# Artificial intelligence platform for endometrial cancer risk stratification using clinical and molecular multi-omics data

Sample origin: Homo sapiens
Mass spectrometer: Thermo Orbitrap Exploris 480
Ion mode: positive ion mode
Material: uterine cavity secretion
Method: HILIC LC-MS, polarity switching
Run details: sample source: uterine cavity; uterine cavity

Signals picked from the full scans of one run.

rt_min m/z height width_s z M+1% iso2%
7.23 298.101 1.1e6 5 - - -
7.23 342.065 5.3e5 5 - - -
7.24 512.416 7.0e5 7 - - -
7.25 320.083 6.5e5 5 - - -
7.26 324.059 6.7e5 5 - - -
7.27 346.041 1.3e6 6 1 10 -
7.27 112.051 7.9e5 7 - - -
7.27 313.064 6.0e5 4 - - -
7.27 368.023 5.2e5 6 - - -
7.27 681.100 5.0e5 5 - - -
7.28 589.044 5.0e5 5 - - -
7.29 426.991 1.3e6 7 - - -
7.29 405.009 9.9e5 6 - - -
7.29 611.026 9.6e5 6 1 15 -
7.29 633.008 9.1e5 6 1 20 -
7.29 654.990 4.9e5 6 - - -
7.29 637.324 4.3e5 6 2 91 -
7.30 787.827 4.8e6 4 2 84 -
7.30 798.818 1.6e6 4 2 87 -
7.30 776.836 1.2e6 5 2 88 -
7.30 626.333 1.2e6 7 2 83 -
7.30 809.809 4.9e5 4 2 91 -
7.30 357.056 4.3e5 6 - - -
7.33 429.319 2.0e6 3 - - -
7.33 473.345 1.9e6 3 - - -
7.33 556.442 1.6e6 4 - - -
7.33 512.416 1.6e6 3 - - -
7.33 517.371 1.3e6 3 - - -
7.33 600.468 1.3e6 3 - - -
7.33 385.292 1.2e6 3 - - -
7.33 561.397 1.1e6 3 - - -
7.33 644.494 1.1e6 3 - - -
7.33 688.520 8.5e5 3 - - -
7.33 335.074 5.8e5 6 - - -
7.33 379.038 3.9e5 5 - - -
7.34 550.127 4.7e6 7 1 26 12
7.34 590.120 4.0e6 7 1 25 11
7.34 212.043 1.9e6 6 - - -
7.34 612.102 1.4e6 8 1 26 11
7.34 568.138 1.3e6 8 1 23 -
7.34 634.084 1.3e6 7 1 27 -
7.35 123.055 2.8e6 3 - - -
7.35 656.066 1.0e6 8 1 21 11
7.35 237.997 3.8e5 6 - - -
7.36 586.032 9.9e5 7 - - -
7.36 216.015 7.4e5 6 - - -
7.37 564.050 1.1e6 6 1 16 -
7.37 542.069 6.1e5 6 - - -
7.37 552.190 4.2e5 14 - - -
7.38 664.116 3.9e6 6 1 26 5
7.38 686.809 1.1e6 4 2 57 -
7.38 675.818 9.9e5 4 2 71 -
7.38 686.098 9.9e5 6 1 26 -
7.38 608.014 6.7e5 6 1 22 -
7.38 524.058 4.2e5 6 - - -
7.39 229.118 1.1e6 8 1 14 -
7.39 555.793 6.6e5 5 2 50 -
7.39 368.009 5.3e5 9 - - -
7.39 632.302 5.1e5 5 2 63 -
7.39 378.058 4.6e5 5 - - -
7.39 643.293 4.6e5 4 2 69 -
7.40 123.055 3.5e6 9 1 7 -
7.40 356.076 6.7e5 5 - - -
7.46 687.195 3.5e6 10 1 29 8
7.46 345.071 9.3e5 13 - - -
7.46 246.156 7.8e5 10 - - -
7.47 346.027 8.8e5 12 - - -
7.49 132.077 3.2e6 3 - - -
7.49 204.123 2.3e6 3 - - -
7.49 324.045 1.0e6 13 - - -
7.49 156.042 5.1e5 6 - - -
7.50 85.076 5.7e5 107 - - -
7.52 489.114 1.1e6 6 1 15 -
7.54 656.143 5.6e5 5 - - -
7.54 511.096 5.5e5 6 - - -
7.54 310.176 5.4e5 9 - - -
7.54 284.053 5.1e5 10 - - -
7.54 427.224 4.1e5 5 - - -
7.55 450.127 6.5e5 5 - - -
7.55 634.161 4.4e5 5 - - -
7.56 512.416 1.1e6 3 - - -
7.56 277.103 9.4e5 5 1 13 -
7.56 556.442 9.2e5 3 - - -
7.56 468.390 8.7e5 4 - - -
7.56 429.319 8.2e5 3 - - -
7.56 600.468 8.1e5 3 - - -
7.56 473.345 6.1e5 3 - - -
7.56 385.292 6.0e5 3 - - -
7.56 644.494 5.9e5 3 1 41 -
7.57 484.117 1.9e6 5 1 21 10
7.57 204.123 1.3e6 3 - - -
7.57 506.099 1.1e6 5 1 19 11
7.57 450.019 8.4e5 15 - - -
7.57 346.041 7.0e5 7 - - -
7.57 299.085 5.3e5 5 - - -
7.57 528.081 4.9e5 5 - - -
7.58 574.294 5.1e5 5 1 34 -
7.59 74.096 5.0e5 94 - - -
7.59 472.000 4.5e5 16 - - -
7.62 744.322 1.8e6 5 2 83 -
7.62 733.331 1.8e6 5 2 64 -
7.62 428.037 1.7e6 19 1 13 -
7.65 645.331 1.4e6 6 1 31 -
7.65 791.333 1.0e6 5 2 50 -
7.65 268.915 4.6e5 7 - - -
7.66 127.098 8.5e5 92 - - -
7.66 186.912 8.4e5 19 - - -
7.66 583.149 4.9e5 5 - - -
7.66 801.821 3.9e5 4 2 65 -
7.68 790.832 1.5e6 5 1 35 -
7.70 405.010 5.8e5 5 - - -
7.70 176.034 4.8e5 5 - - -
7.70 553.138 3.8e5 5 - - -
7.71 410.004 2.6e6 5 1 12 -
7.71 194.045 2.4e6 5 1 10 -
7.71 276.072 1.9e6 5 1 13 -
7.71 258.061 1.7e6 5 - - -
7.71 212.055 1.5e6 5 1 12 -
7.71 600.468 9.9e5 3 - - -
7.71 644.494 9.9e5 3 1 38 -
7.71 709.092 9.2e5 4 1 28 -
7.71 453.968 9.1e5 5 - - -
7.71 688.520 9.0e5 3 1 39 -
7.71 731.074 8.9e5 4 1 28 -
7.71 556.442 8.9e5 4 1 29 -
7.71 753.056 8.3e5 4 1 24 -
7.71 512.415 7.3e5 3 - - -
7.71 732.546 7.2e5 3 1 36 -
7.71 776.573 5.2e5 3 - - -
7.71 429.318 4.8e5 3 - - -
7.71 820.598 4.8e5 3 - - -
7.71 775.038 4.7e5 4 - - -
7.71 603.023 4.6e5 5 - - -
7.71 166.050 4.0e5 5 - - -
7.72 304.066 3.5e6 5 1 12 -
7.72 286.056 1.8e6 5 1 15 -
7.72 431.986 1.6e6 5 1 15 -
7.72 112.087 1.4e6 30 - - -
7.72 360.033 1.2e6 5 1 13 -
7.72 84.044 1.1e6 6 - - -
7.72 687.110 8.5e5 3 - - -
7.72 382.015 6.9e5 5 - - -
7.72 240.050 6.8e5 5 - - -
7.72 403.996 4.8e5 4 - - -
7.73 99.092 6.5e5 104 - - -
7.73 170.092 5.4e5 64 - - -
7.73 743.910 4.5e5 5 2 57 -
7.73 507.982 4.1e5 4 - - -
7.73 157.080 4.0e5 34 - - -
7.74 128.071 1.3e6 86 - - -
7.74 744.837 9.8e5 5 2 61 -
7.74 444.031 3.9e5 7 - - -
7.77 164.930 1.6e6 35 - - -
7.77 791.421 3.9e5 5 - - -
7.78 253.082 8.5e5 7 - - -
7.78 234.087 5.9e5 11 - - -
7.81 142.948 6.3e5 38 - - -
7.81 551.967 4.9e5 10 - - -
7.82 512.415 4.2e6 5 - - -
7.82 508.003 2.4e6 13 1 15 -
7.82 568.185 1.2e6 15 1 26 -
7.82 529.985 9.6e5 12 1 16 -
7.82 499.080 7.8e5 4 1 18 -
7.82 450.158 6.3e5 7 1 23 -
7.82 920.959 4.2e5 4 - - -
7.83 429.098 1.6e6 8 1 18 -
7.83 359.124 5.3e5 27 - - -
7.83 511.101 5.2e5 8 - - -
7.83 451.080 5.0e5 9 - - -
7.84 522.203 9.1e5 9 1 22 -
7.84 549.140 8.1e5 9 - - -
7.84 647.117 5.8e5 7 - - -
7.84 472.180 5.8e5 8 1 20 -
7.84 609.161 4.6e5 7 - - -
7.84 487.166 4.4e5 7 - - -
7.84 533.082 4.0e5 7 - - -
7.85 85.028 1.4e6 10 - - -
7.85 97.028 6.2e5 9 - - -
7.85 325.113 5.2e5 9 - - -
7.85 252.171 4.2e5 84 - - -
7.85 614.182 4.0e5 34 - - -
7.86 543.132 4.6e6 8 1 20 10
7.87 584.133 2.4e6 5 1 28 9
7.87 174.087 6.9e5 66 - - -
7.87 255.218 5.2e5 29 - - -
7.87 232.140 4.3e5 11 - - -
7.89 606.114 1.1e6 5 1 30 -
7.90 427.095 2.9e6 7 1 17 -
7.90 600.468 2.5e6 2 - - -
7.90 644.494 2.3e6 3 1 30 -
7.90 556.442 2.1e6 2 - - -
7.90 688.520 2.0e6 2 - - -
7.90 732.546 1.8e6 3 - - -
7.90 512.415 1.8e6 2 - - -
7.90 776.572 1.2e6 4 - - -
7.90 429.319 7.8e5 4 - - -
7.90 304.300 6.6e5 3 - - -
7.90 690.159 6.4e5 6 - - -
7.90 672.526 6.1e5 4 - - -
7.90 471.059 5.4e5 6 - - -
7.90 385.292 4.5e5 3 - - -
7.91 449.077 1.4e6 6 1 16 -
7.91 468.389 1.2e6 2 - - -
7.91 424.363 5.9e5 3 - - -
7.91 298.053 4.7e5 7 - - -
7.92 175.119 4.1e6 68 1 7 -
7.94 120.966 8.8e5 22 - - -
7.94 247.965 4.3e5 21 - - -
7.95 124.937 6.2e5 23 - - -
8.02 657.876 4.4e5 7 2 54 -
8.04 505.987 4.4e5 11 - - -
8.05 337.172 3.9e6 9 1 15 -
8.05 164.008 2.2e6 25 - - -
8.05 295.150 8.3e5 9 - - -
8.05 657.375 6.1e5 7 - - -
8.05 457.168 5.5e5 9 - - -
8.05 505.003 5.5e5 14 - - -
8.06 142.026 4.1e6 25 - - -
8.06 185.990 2.2e6 21 - - -
8.06 586.338 2.2e6 7 2 67 -
8.06 207.972 2.1e6 27 - - -
8.06 223.634 7.2e5 12 - - -
8.06 597.329 4.8e5 7 2 59 -
8.08 512.415 4.2e6 5 1 39 -
8.08 732.546 4.1e6 5 - - -
8.08 776.572 3.8e6 2 - - -
8.08 348.991 1.0e6 18 - - -
8.08 628.499 8.8e5 2 - - -
8.08 584.472 8.7e5 7 - - -
8.08 716.553 7.5e5 2 - - -
8.08 327.009 4.1e5 19 - - -
8.08 450.127 3.9e5 5 - - -
8.08 314.121 3.8e5 10 - - -
8.10 446.261 1.2e6 15 1 25 -
8.10 305.949 4.9e5 22 - - -
8.11 621.856 7.7e5 8 2 49 -
8.12 304.300 2.5e6 5 - - -
8.12 468.389 2.5e6 5 - - -
8.12 424.363 1.0e6 6 1 30 -
8.12 407.337 8.2e5 7 - - -
8.12 363.310 6.3e5 8 - - -
8.12 284.172 5.3e5 10 - - -
8.12 540.446 4.5e5 17 - - -
8.12 496.420 3.8e5 14 - - -
8.14 223.946 4.1e5 30 - - -
8.15 808.832 1.9e6 5 2 87 -
8.15 819.824 1.2e6 4 2 75 -
8.15 830.814 4.6e5 3 - - -
8.15 205.061 3.9e5 11 - - -
8.16 276.156 4.1e5 7 - - -
8.18 556.137 1.5e6 5 1 23 -
8.18 184.084 4.1e5 3 - - -
8.19 744.082 4.5e5 7 - - -
8.20 369.056 4.2e5 17 - - -
8.21 184.068 2.7e6 28 - - -
8.21 184.084 7.0e5 25 - - -
8.22 679.105 1.2e6 5 1 34 -
8.22 484.116 1.1e6 4 - - -
8.22 184.064 1.0e6 10 - - -
8.22 307.083 6.5e5 3 - - -
8.22 701.086 6.4e5 5 - - -
8.22 247.129 4.2e5 15 - - -
8.23 657.123 1.9e6 5 1 31 -
8.23 538.127 4.7e5 5 - - -
8.24 268.104 2.4e6 11 1 14 -
8.24 184.062 8.7e5 17 - - -
8.24 188.176 6.6e5 83 - - -
8.24 296.066 6.3e5 11 - - -
8.24 309.166 6.1e5 7 - - -
8.25 291.155 4.0e5 5 - - -
8.26 104.992 4.2e6 3 - - -
8.26 114.066 3.1e6 9 - - -
8.26 349.225 2.4e6 3 - - -
8.26 80.948 2.3e6 3 - - -
8.26 105.110 2.2e6 3 - - -
8.26 258.110 2.1e6 11 - - -
8.26 186.995 2.0e6 3 - - -
8.26 268.999 1.9e6 3 - - -
8.26 140.068 1.8e6 3 - - -
8.26 261.131 1.8e6 3 - - -
8.26 169.986 1.6e6 3 - - -
8.26 280.092 1.6e6 9 - - -
8.26 116.071 1.4e6 16 - - -
8.26 305.157 1.4e6 3 - - -
8.26 156.042 1.4e6 4 - - -
8.26 429.318 1.4e6 9 - - -
8.26 621.397 1.3e6 3 - - -
8.26 126.022 1.3e6 4 - - -
8.26 349.183 1.3e6 3 - - -
8.26 517.371 1.3e6 8 - - -
8.26 665.422 1.2e6 4 - - -
8.26 90.055 1.2e6 6 - - -
8.26 144.927 1.2e6 7 - - -
8.26 293.259 1.1e6 5 - - -
8.26 649.451 1.1e6 4 - - -
8.26 577.371 1.1e6 4 - - -
8.26 130.050 1.1e6 8 - - -
8.26 561.397 1.0e6 4 - - -
8.26 218.139 9.9e5 4 - - -
8.26 85.028 9.8e5 4 - - -
8.26 393.209 9.1e5 3 - - -
8.26 369.322 8.8e5 3 - - -
8.26 533.344 8.4e5 4 - - -
8.26 709.449 8.3e5 4 - - -
8.26 146.117 8.3e5 3 - - -
8.26 753.475 7.9e5 4 - - -
8.26 137.046 6.9e5 8 - - -
8.26 307.044 6.8e5 7 - - -
8.26 232.154 6.6e5 3 - - -
8.26 147.076 6.4e5 5 - - -
8.26 737.503 5.8e5 4 - - -
8.26 144.102 5.7e5 5 - - -
8.26 148.060 5.7e5 7 - - -
8.26 136.048 5.6e5 10 - - -
8.26 260.186 5.5e5 5 - - -
8.26 206.152 5.4e5 59 - - -
8.26 797.502 5.3e5 3 - - -
8.26 103.039 4.9e5 12 - - -
8.26 246.170 4.7e5 7 - - -
8.26 474.348 4.0e5 4 - - -
8.26 291.070 4.0e5 9 - - -
8.28 304.300 2.7e6 6 - - -
8.28 399.144 1.3e6 13 1 20 -
8.28 605.424 9.3e5 4 - - -
8.28 168.964 4.5e5 18 - - -
8.28 129.066 4.4e5 94 - - -
8.29 287.244 7.0e5 88 - - -
8.30 228.037 7.6e5 17 - - -
8.30 250.094 6.4e5 17 - - -
8.30 849.247 4.1e5 10 - - -
8.31 682.312 5.9e5 6 3 125 -
8.33 234.087 4.4e5 8 - - -
8.35 186.077 1.2e6 27 - - -
8.35 284.033 8.8e5 23 - - -
8.36 262.051 3.9e6 28 1 6 -
8.36 582.164 1.7e6 5 1 21 -
8.36 716.552 4.1e5 9 - - -
8.38 146.982 1.8e6 24 - - -
8.38 742.202 6.9e5 3 - - -
8.38 389.121 5.8e5 17 - - -
8.40 222.029 3.2e6 25 - - -
8.41 125.000 1.5e6 27 - - -
8.41 367.139 1.3e6 22 - - -
8.41 207.059 8.6e5 22 - - -
8.41 98.984 6.2e5 27 - - -
8.42 86.097 2.7e6 29 - - -
8.42 304.162 1.0e6 7 - - -
8.42 1120.394 9.6e5 3 - - -
8.42 315.080 6.5e5 52 - - -
8.44 1120.465 9.9e5 5 - - -
8.44 1050.438 9.2e5 5 - - -
8.44 1121.591 5.7e5 3 - - -
8.45 730.237 1.5e6 7 1 26 -
8.45 746.211 5.7e5 6 - - -
8.46 711.193 4.3e5 6 - - -
8.47 889.120 8.6e5 3 - - -
8.47 257.075 4.8e5 31 - - -
8.47 127.050 4.5e5 25 - - -
8.47 799.242 4.1e5 27 - - -
8.49 705.185 1.9e6 6 - - -
8.49 809.169 5.6e5 7 - - -
8.49 97.029 5.2e5 6 - - -
8.50 85.028 1.1e6 7 - - -
8.50 684.255 7.1e5 5 - - -
8.50 591.150 5.8e5 5 - - -
8.50 76.580 5.7e5 6 - - -
8.50 872.275 5.6e5 7 - - -
8.50 276.156 4.1e5 7 - - -
8.52 706.188 6.0e5 6 - - -
8.54 600.468 2.1e6 5 - - -
8.54 688.520 2.0e6 5 - - -
8.54 644.494 2.0e6 5 - - -
8.54 556.442 1.9e6 5 - - -
8.54 732.546 1.6e6 5 - - -
8.54 820.599 1.1e6 5 - - -
8.54 948.460 8.0e5 3 - - -
8.54 584.473 5.1e5 7 - - -
8.54 760.578 4.7e5 15 - - -
8.54 424.363 4.4e5 5 - - -
8.57 956.118 4.6e5 3 - - -
8.59 955.917 4.5e5 6 - - -
8.61 971.625 8.5e5 3 - - -
8.62 217.155 1.5e6 11 - - -
8.62 971.503 8.9e5 3 2 81 -
8.62 971.372 6.2e5 4 2 60 -
8.62 1110.431 6.2e5 3 - - -
8.62 971.751 5.4e5 3 - - -
8.62 956.319 4.9e5 5 - - -
8.63 1110.573 5.2e5 3 - - -
8.63 1011.302 4.9e5 5 - - -
8.66 988.753 4.1e5 4 - - -
8.67 936.306 5.7e5 5 - - -
8.67 199.069 4.7e5 31 - - -
8.69 705.031 8.6e5 3 3 145 -
8.69 933.302 6.8e5 4 - - -
8.69 936.104 5.9e5 7 - - -
8.69 933.501 5.1e5 4 - - -
8.69 830.589 4.8e5 5 - - -
8.70 996.305 4.1e5 3 - - -
8.72 892.291 5.3e5 6 - - -
